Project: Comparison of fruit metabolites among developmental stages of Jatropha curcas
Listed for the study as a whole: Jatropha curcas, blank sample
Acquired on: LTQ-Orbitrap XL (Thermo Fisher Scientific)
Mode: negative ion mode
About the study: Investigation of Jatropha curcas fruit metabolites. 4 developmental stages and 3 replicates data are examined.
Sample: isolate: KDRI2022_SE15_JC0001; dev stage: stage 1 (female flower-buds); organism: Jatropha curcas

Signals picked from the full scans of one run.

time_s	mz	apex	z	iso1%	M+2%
422	917.297	5.0e5	-	-	-
422	461.150	4.0e5	1	21	-
422	755.245	3.9e5	1	27	-
422	389.093	3.3e5	-	-	-
422	337.054	3.3e5	-	-	-
422	683.224	3.1e5	1	19	-
422	412.073	3.1e5	-	-	-
422	131.035	2.1e5	-	-	-
422	475.166	2.0e5	-	-	-
422	447.171	1.7e5	-	-	-
422	247.022	1.5e5	-	-	-
422	625.219	1.5e5	-	-	-
423	487.130	1.2e6	-	-	-
423	383.046	1.2e6	-	-	-
423	226.996	1.1e6	-	-	-
423	294.083	8.2e5	-	-	-
423	515.055	7.3e5	-	-	-
423	491.161	5.2e5	-	-	-
423	653.214	5.1e5	-	-	-
423	517.140	5.1e5	-	-	-
423	221.030	4.5e5	-	-	-
423	354.067	4.1e5	-	-	-
423	368.083	3.8e5	-	-	-
423	410.989	3.7e5	-	-	-
423	456.135	3.2e5	-	-	-
423	228.993	3.1e5	-	-	-
423	549.166	2.9e5	-	-	-
423	149.048	2.8e5	-	-	-
423	288.987	2.8e5	-	-	-
423	547.151	2.7e5	-	-	-
423	412.985	2.7e5	-	-	-
423	324.093	2.4e5	-	-	-
423	603.177	2.1e5	-	-	-
423	142.999	1.9e5	-	-	-
423	867.188	1.7e5	1	31	-
423	288.996	1.5e5	-	-	-
425	193.072	1.0e6	-	-	-
425	177.040	9.5e5	-	-	-
425	323.028	9.0e5	-	-	-
425	482.114	8.9e5	-	-	-
425	1075.318	8.0e5	1	44	17
425	385.098	5.1e5	-	-	-
425	723.219	5.0e5	-	-	-
425	811.235	4.4e5	-	-	-
425	841.245	4.0e5	-	-	-
425	190.036	3.8e5	-	-	-
425	943.277	3.2e5	1	41	-
425	721.203	3.0e5	-	-	-
425	281.087	2.6e5	-	-	-
425	175.025	2.4e5	-	-	-
425	1207.361	1.9e5	-	-	-
425	283.067	1.6e5	-	-	-
425	665.177	1.5e5	-	-	-
425	913.266	1.4e5	1	44	-
425	635.203	1.4e5	-	-	-
425	163.061	1.4e5	-	-	-
425	663.198	1.4e5	-	-	-
427	579.177	1.0e6	1	21	-
427	871.256	9.2e5	1	32	6
427	643.172	7.3e5	-	-	-
427	637.182	6.8e5	1	23	-
427	605.192	6.7e5	-	-	-
427	607.171	5.4e5	1	28	-
427	459.135	5.0e5	-	-	-
427	739.213	4.8e5	1	25	-
427	232.046	4.8e5	-	-	-
427	415.109	4.0e5	-	-	-
427	857.240	3.9e5	-	-	-
427	431.140	3.1e5	-	-	-
427	187.036	3.1e5	-	-	-
427	854.127	2.5e5	-	-	-
427	119.035	2.5e5	-	-	-
427	146.046	2.1e5	-	-	-
427	445.119	2.1e5	-	-	-
427	327.093	2.1e5	-	-	-
427	346.055	2.0e5	-	-	-
427	737.234	1.9e5	-	-	-
427	324.057	1.8e5	-	-	-
428	796.122	8.4e5	1	26	-
428	455.103	5.3e5	-	-	-
428	777.193	4.3e5	-	-	-
428	480.076	3.9e5	-	-	-
428	133.008	2.8e5	-	-	-
428	469.119	2.7e5	-	-	-
428	855.224	2.6e5	1	29	-
428	1033.308	2.5e5	1	39	-
428	370.098	2.3e5	-	-	-
428	154.998	2.3e5	-	-	-
428	809.183	1.9e5	-	-	-
428	117.019	1.8e5	-	-	-
428	929.262	1.6e5	-	-	-
430	653.032	1.1e6	1	18	7
432	275.021	2.0e5	-	-	-
432	765.229	1.5e5	-	-	-
433	259.057	1.6e5	-	-	-
433	362.996	1.6e5	-	-	-
437	230.991	3.1e5	-	-	-
437	475.129	2.5e5	1	21	-
437	649.099	2.3e5	1	27	20
437	230.981	2.0e5	-	-	-
